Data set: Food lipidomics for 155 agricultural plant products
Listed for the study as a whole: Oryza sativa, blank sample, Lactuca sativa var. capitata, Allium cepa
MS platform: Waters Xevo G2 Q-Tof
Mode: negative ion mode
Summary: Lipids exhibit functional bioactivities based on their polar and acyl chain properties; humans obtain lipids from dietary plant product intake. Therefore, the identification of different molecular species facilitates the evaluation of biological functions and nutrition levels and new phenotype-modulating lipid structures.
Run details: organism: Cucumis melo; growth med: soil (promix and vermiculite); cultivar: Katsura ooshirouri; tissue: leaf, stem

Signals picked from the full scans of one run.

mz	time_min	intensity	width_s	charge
691.4360	9.42	5.3e2	4	-
255.8275	9.43	2.6e2	2	-
180.8602	9.43	2.3e2	2	-
146.9662	9.44	4.8e2	3	-
694.4502	9.44	3.7e2	3	-
142.8819	9.44	2.7e2	3	-
937.5451	9.44	4.8e2	2	-
672.4693	9.44	2.8e2	2	-
695.4609	9.45	5.8e2	5	-
673.4814	9.45	2.1e2	2	-
231.9316	9.45	2.0e2	4	-
142.8783	9.45	2.5e2	4	-
136.0503	9.45	2.3e2	1	-
670.4498	9.46	6.6e2	11	-
159.9761	9.46	3.8e2	1	-
939.5331	9.46	2.8e2	2	-
697.4911	9.46	2.7e2	2	-
243.8977	9.46	2.4e2	3	-
974.8044	9.46	2.4e2	3	-
221.8417	9.47	3.6e2	5	-
255.8235	9.47	3.2e2	2	-
148.0512	9.47	2.0e2	2	-
199.8065	9.48	4.6e2	4	-
195.8121	9.49	5.7e2	8	-
672.4665	9.49	4.0e2	3	-
754.4345	9.49	3.5e2	3	-
732.4407	9.49	2.8e2	2	-
430.6260	9.49	2.0e2	3	-
257.8232	9.49	2.4e2	3	-
130.0416	9.50	1.9e2	4	-
106.0408	9.50	3.4e2	4	-
136.0540	9.50	2.5e2	1	-
107.0271	9.50	2.4e2	4	-
101.9361	9.50	3.4e2	1	-
187.9469	9.50	2.3e2	2	-
137.0310	9.51	3.4e2	2	-
125.0370	9.52	1.9e2	1	-
670.4589	9.53	5.7e2	4	-
756.4235	9.53	2.8e2	4	-
144.8818	9.53	4.9e2	2	-
124.0500	9.53	2.0e2	2	-
698.4891	9.54	2.1e2	2	-
146.9630	9.54	5.5e2	3	-
695.4684	9.54	4.9e2	3	-
755.4199	9.54	2.9e2	3	-
219.8492	9.55	4.6e2	3	-
696.4591	9.55	2.5e2	3	-
733.4376	9.55	2.4e2	2	-
134.0366	9.55	2.4e2	4	-
146.9677	9.55	4.7e2	4	-
732.4534	9.55	4.4e2	3	-
322.7131	9.55	3.7e2	4	-
201.9519	9.55	2.4e2	2	-
344.1851	9.55	2.2e2	2	-
938.5483	9.56	2.5e2	2	-
691.4431	9.56	2.4e2	2	-
142.8851	9.56	2.2e2	5	-
162.8898	9.57	3.0e2	2	-
109.0443	9.57	6.8e2	2	-
221.8406	9.58	2.6e2	3	-
939.5352	9.58	2.5e2	1	-
951.5098	9.58	3.3e2	4	-
691.4302	9.58	4.9e2	3	-
146.9705	9.58	2.2e2	4	-
101.9346	9.59	3.1e2	1	-
299.2027	9.60	6.1e2	6	-
320.7170	9.60	3.4e2	2	-
938.5448	9.60	3.2e2	3	-
756.4385	9.60	2.8e2	2	-
159.9794	9.60	5.6e2	1	-
130.0417	9.61	2.5e2	4	-
255.8229	9.61	2.6e2	1	-
754.4266	9.61	2.6e2	1	-
670.4530	9.61	7.0e2	6	-
127.0499	9.61	2.4e2	2	-
320.7212	9.61	2.4e2	3	-
692.4312	9.62	2.5e2	4	-
324.7115	9.62	2.0e2	2	-
693.4361	9.62	5.5e2	3	-
106.0420	9.62	3.6e2	1	-
144.8777	9.63	3.1e2	2	-
756.4460	9.63	2.8e2	1	-
257.8248	9.63	2.2e2	2	-
159.9801	9.63	4.9e2	1	-
257.8173	9.63	2.4e2	1	-
697.4835	9.64	3.0e2	3	-
322.7197	9.64	3.4e2	5	-
937.5258	9.64	3.2e2	4	-
136.0510	9.64	3.2e2	4	-
187.9383	9.64	2.0e2	2	-
124.0532	9.66	2.6e2	2	-
255.8220	9.66	2.0e2	2	-
695.4722	9.66	4.9e2	4	-
733.4452	9.66	3.2e2	2	-
221.8431	9.66	3.2e2	4	-
485.2773	9.66	2.6e2	4	-
694.4551	9.66	2.6e2	2	-
148.0532	9.66	2.3e2	4	-
113.0342	9.66	2.2e2	2	-
123.0552	9.67	2.1e2	1	-
146.9651	9.67	4.4e2	1	-
199.8061	9.67	3.3e2	3	-
756.4426	9.67	2.5e2	2	-
243.9539	9.68	2.6e2	2	-
691.4375	9.68	3.7e2	3	-
754.4349	9.68	2.5e2	3	-
937.5410	9.69	5.3e2	2	-
695.4617	9.69	4.5e2	2	-
106.0413	9.69	4.4e2	3	-
692.4350	9.69	2.2e2	3	-
672.4693	9.70	3.8e2	5	-
693.4488	9.71	6.6e2	5	-
130.0411	9.71	2.4e2	1	-
106.0435	9.71	4.0e2	1	-
181.9389	9.71	2.8e2	2	-
697.4860	9.72	3.4e2	3	-
195.8101	9.72	6.2e2	4	-
732.4460	9.72	4.7e2	2	-
696.4586	9.72	3.8e2	3	-
695.4492	9.73	3.6e2	2	-
322.7165	9.73	3.6e2	3	-
673.4905	9.73	2.6e2	2	-
344.1945	9.73	2.2e2	2	-
754.4277	9.73	3.0e2	3	-
937.5401	9.74	4.3e2	5	-
939.5165	9.74	2.5e2	1	-
187.9437	9.74	2.0e2	1	-
696.4753	9.74	2.0e2	2	-
1003.8405	9.74	6.4e2	1	-
694.4473	9.74	4.7e2	2	-
243.9010	9.74	2.9e2	3	-
138.0245	9.74	2.5e2	2	-
939.5401	9.75	2.4e2	3	-
789.4007	9.75	2.4e2	2	-
299.1981	9.75	4.9e2	2	-
951.5151	9.75	2.9e2	2	1
159.9763	9.75	2.3e2	2	-
1004.8360	9.76	3.6e2	4	-
142.8835	9.76	3.0e2	4	-
162.8424	9.76	2.5e2	4	-
952.5346	9.76	2.1e2	2	-
231.9388	9.76	1.9e2	3	-
137.0369	9.76	2.4e2	1	-
322.7198	9.77	3.9e2	4	-
953.5010	9.77	2.7e2	2	-
199.8084	9.77	2.2e2	3	-
123.0565	9.77	2.6e2	9	-
939.5505	9.78	3.2e2	2	-
243.8973	9.78	3.0e2	3	-
221.8450	9.78	2.4e2	1	-
734.4502	9.79	2.5e2	2	-
189.8611	9.79	2.1e2	2	-
951.4944	9.79	4.4e2	1	-
121.0415	9.80	2.3e2	5	-
204.9356	9.80	2.2e2	1	-
693.4475	9.80	5.1e2	10	-
139.0085	9.80	3.1e2	1	-
319.2226	9.80	2.4e2	2	-
199.8080	9.81	4.1e2	2	-
696.4646	9.81	2.5e2	2	-
938.5268	9.81	2.3e2	2	-
197.8095	9.81	7.0e2	14	-
136.0516	9.81	3.7e2	2	-
320.7180	9.81	2.8e2	3	-
146.9662	9.81	4.9e2	3	-
1004.8523	9.81	2.5e2	3	-
699.4929	9.81	2.0e2	5	-
1002.8436	9.82	7.1e2	2	-
695.4729	9.82	5.8e2	2	-
144.8745	9.82	3.6e2	2	-
116.9275	9.82	2.8e2	2	-
692.4429	9.83	2.8e2	3	-
697.4755	9.84	3.2e2	1	-
195.8131	9.85	5.2e2	4	-
199.8035	9.85	2.9e2	3	-
672.4575	9.85	3.3e2	4	-
134.8950	9.85	2.8e2	4	-
322.7132	9.85	2.8e2	4	-
148.0509	9.85	2.7e2	4	-
130.0451	9.85	2.2e2	3	-
670.4633	9.85	6.9e2	3	-
691.4279	9.85	2.9e2	3	-
130.0410	9.86	2.6e2	3	-
219.8461	9.86	3.4e2	3	-
257.8140	9.86	2.4e2	2	-
937.5251	9.87	3.6e2	5	-
694.4544	9.88	2.6e2	5	-
696.4602	9.88	2.8e2	1	-
299.1998	9.88	5.8e2	4	-
697.4744	9.88	3.3e2	2	-
322.7177	9.88	3.1e2	2	-
243.9031	9.88	2.2e2	3	-
195.8104	9.89	7.0e2	7	-
732.4466	9.89	5.0e2	1	-
101.9335	9.89	2.0e2	5	-
146.9635	9.90	4.8e2	3	-
694.4419	9.90	3.3e2	1	-
320.7176	9.91	2.6e2	4	-
318.7190	9.91	2.4e2	3	-
144.8815	9.92	2.5e2	2	-
243.9014	9.93	3.4e2	2	-
754.4224	9.93	2.3e2	2	-
124.0511	9.93	2.1e2	3	-
199.8073	9.93	3.4e2	4	-
121.0380	9.94	2.8e2	3	-
939.5444	9.94	2.6e2	4	-
169.8772	9.94	2.3e2	3	-
123.0595	9.94	2.0e2	4	-
197.8115	9.94	5.3e2	6	-
124.0564	9.94	3.9e2	1	-
142.8814	9.94	2.7e2	6	-
144.8830	9.95	3.5e2	2	-
221.8417	9.96	4.1e2	3	-
112.9902	9.96	2.2e2	2	-
146.9658	9.97	4.8e2	1	-
148.0550	9.97	3.7e2	1	-
219.8461	9.97	3.8e2	1	-
255.8222	9.97	2.9e2	3	-
695.4655	9.98	5.2e2	8	-
754.4337	9.98	2.4e2	4	-
954.5203	9.98	2.3e2	1	-
729.4096	9.98	2.1e2	2	-
181.9360	9.98	2.0e2	2	-
951.5157	9.98	6.3e2	2	-
106.0427	9.98	4.8e2	2	-
937.5292	9.98	6.1e2	4	-
197.8090	9.99	6.9e2	3	-
756.4499	9.99	3.5e2	5	-
182.8393	9.99	2.3e2	1	-
939.5508	9.99	2.0e2	2	-
698.4976	9.99	3.5e2	3	-
697.4878	9.99	2.7e2	2	-
696.4726	9.99	2.5e2	2	-
136.0492	9.99	2.4e2	3	-
670.4578	10.00	5.9e2	8	-
124.0503	10.01	2.0e2	3	-
101.9342	10.01	3.3e2	2	-
195.8125	10.02	4.9e2	3	-
672.4698	10.02	3.4e2	6	-
691.4388	10.02	6.6e2	3	-
199.8094	10.02	3.3e2	2	-
693.4511	10.03	6.9e2	8	-
320.7202	10.03	2.9e2	2	-
144.8819	10.03	5.8e2	5	-
758.4717	10.03	2.8e2	2	-
137.0364	10.03	2.0e2	3	-
300.2014	10.04	2.6e2	3	-
951.5202	10.04	3.1e2	3	-
322.7171	10.05	3.9e2	2	-
692.4448	10.05	2.7e2	3	-
734.4627	10.05	5.1e2	1	-
693.4420	10.06	5.1e2	3	1
732.4426	10.06	2.5e2	2	-
124.0537	10.06	2.1e2	3	-
142.8834	10.06	4.4e2	2	-
696.4691	10.06	2.1e2	4	-
195.8096	10.06	4.6e2	1	-
938.5255	10.06	2.7e2	2	-
125.0384	10.07	2.7e2	2	-
257.8196	10.07	2.4e2	3	-
261.8962	10.07	2.3e2	2	-
121.0464	10.09	2.4e2	2	-
693.4609	10.09	6.5e2	2	-
756.4477	10.09	2.8e2	4	-
937.5302	10.10	4.5e2	4	-
121.0360	10.10	2.4e2	1	-
137.0328	10.10	3.1e2	2	-
148.0510	10.11	4.0e2	1	-
322.7163	10.11	2.6e2	3	-
951.5231	10.11	2.1e2	3	-
756.4355	10.11	1.9e2	2	-
199.8010	10.11	3.0e2	1	-
146.9653	10.12	6.2e2	2	-
692.4462	10.12	2.4e2	4	-
187.9465	10.12	3.3e2	2	-
221.8468	10.13	2.8e2	3	-
136.0502	10.13	2.2e2	3	-
134.0301	10.14	4.2e2	2	-
756.4508	10.15	3.5e2	2	-
101.9357	10.15	3.2e2	2	-
695.4709	10.16	4.0e2	2	-
142.8835	10.16	3.4e2	4	-
299.2010	10.17	5.2e2	2	-
101.9314	10.17	2.6e2	1	-
692.4346	10.17	3.0e2	2	-
671.4564	10.18	5.2e2	3	-
195.8113	10.18	4.8e2	2	-
697.4943	10.18	2.5e2	2	-
123.0556	10.20	3.4e2	2	-
192.8913	10.20	3.1e2	2	-
219.8483	10.20	4.4e2	3	-
146.9695	10.20	2.8e2	3	-
221.8437	10.20	2.9e2	3	-
320.7103	10.20	2.2e2	3	-
492.1173	10.21	2.1e2	3	-
697.4795	10.21	3.6e2	4	-
144.8804	10.21	2.9e2	5	-
692.4505	10.22	2.9e2	5	-
142.8791	10.23	2.5e2	2	-
673.4790	10.23	2.3e2	3	-
937.5417	10.23	5.2e2	4	-
754.4329	10.23	3.0e2	4	-
199.8065	10.23	2.4e2	2	-
696.4637	10.23	2.4e2	3	-
671.4689	10.23	6.8e2	4	1
1030.8551	10.24	1.9e2	3	-
691.4397	10.24	4.4e2	1	-
159.9805	10.24	2.6e2	2	-
187.9421	10.25	2.4e2	1	-
195.8105	10.25	5.9e2	3	-
732.4411	10.25	4.4e2	2	-
937.5242	10.25	4.5e2	2	-
939.5506	10.25	2.6e2	1	-
732.4309	10.25	1.9e2	2	-
197.8098	10.26	6.1e2	10	-
299.2008	10.26	6.1e2	5	-
322.7132	10.26	3.4e2	2	-
130.0414	10.26	1.9e2	3	-
219.8471	10.27	3.8e2	4	-
101.9336	10.27	3.4e2	2	-
672.4838	10.27	2.4e2	1	-
159.9775	10.28	3.6e2	1	-
156.8947	10.28	2.0e2	2	-
693.4506	10.28	6.0e2	7	-
670.4600	10.29	5.7e2	6	-
123.0572	10.29	3.5e2	2	-
756.4405	10.29	2.5e2	6	-
144.9236	10.29	2.1e2	3	-
733.4557	10.29	2.0e2	2	-
951.5228	10.30	2.3e2	3	-
221.8508	10.30	2.8e2	2	-
257.8189	10.30	3.2e2	1	-
199.8035	10.31	4.1e2	5	-
162.8924	10.31	2.8e2	2	-
320.7163	10.31	3.3e2	4	-
243.9013	10.31	2.4e2	2	-
732.4499	10.32	3.1e2	2	-
938.5353	10.32	3.2e2	3	-
299.2063	10.33	5.9e2	3	-
146.9668	10.33	5.0e2	5	-
937.5407	10.33	3.1e2	3	-
485.2786	10.33	2.1e2	1	-
142.8793	10.33	4.7e2	3	-
695.4747	10.33	3.3e2	2	-
732.4600	10.33	3.6e2	1	-
320.7220	10.33	3.0e2	2	-
189.8659	10.33	1.9e2	2	-
124.0537	10.34	2.4e2	1	-
324.7158	10.34	2.0e2	1	-
319.2255	10.35	2.0e2	2	-
692.4342	10.35	4.1e2	2	-
127.0532	10.35	3.3e2	2	-
696.4567	10.35	2.6e2	1	-
136.0536	10.35	2.3e2	3	-
695.4683	10.36	5.5e2	2	-
134.0372	10.36	3.2e2	1	-
144.8822	10.36	3.8e2	4	-
756.4524	10.37	3.2e2	3	-
732.4483	10.38	2.2e2	3	-
694.4525	10.38	3.4e2	2	-
123.0599	10.38	2.8e2	1	-
101.9303	10.38	2.6e2	2	-
672.4788	10.39	4.8e2	3	-
320.7169	10.39	3.9e2	2	-
485.2817	10.39	3.2e2	1	-
322.7163	10.41	5.0e2	1	-
257.8192	10.41	2.9e2	2	-
670.4547	10.41	5.4e2	5	-
187.9466	10.41	3.2e2	3	-
148.0538	10.42	2.3e2	5	-
695.4675	10.42	3.3e2	2	-
142.8859	10.42	3.2e2	3	-
124.0500	10.42	2.3e2	2	-
195.8140	10.43	4.6e2	4	-
199.8061	10.44	3.6e2	6	-
324.7098	10.44	3.5e2	2	-
756.4422	10.44	2.4e2	2	-
144.8831	10.45	3.9e2	3	-
694.4625	10.45	3.1e2	1	-
938.5189	10.45	2.0e2	2	-
299.1998	10.46	4.3e2	2	-
243.9053	10.46	2.0e2	3	-
133.0388	10.46	2.0e2	2	-
162.8938	10.46	2.0e2	3	-
322.7206	10.46	3.7e2	3	-
320.7164	10.46	3.6e2	4	-
754.4148	10.46	2.7e2	1	-
144.8796	10.47	4.0e2	2	-
124.0542	10.47	3.2e2	1	-
756.4546	10.48	2.1e2	2	-
953.5250	10.48	2.7e2	1	-
159.9807	10.48	2.0e2	3	-
195.8111	10.49	5.4e2	3	-
938.5447	10.49	4.3e2	3	-
288.7503	10.49	4.1e2	1	-
148.0542	10.49	2.7e2	2	-
221.8438	10.49	2.7e2	2	-
952.5173	10.50	7.1e2	1	-
939.5340	10.50	2.5e2	3	-
219.8499	10.50	2.3e2	3	-
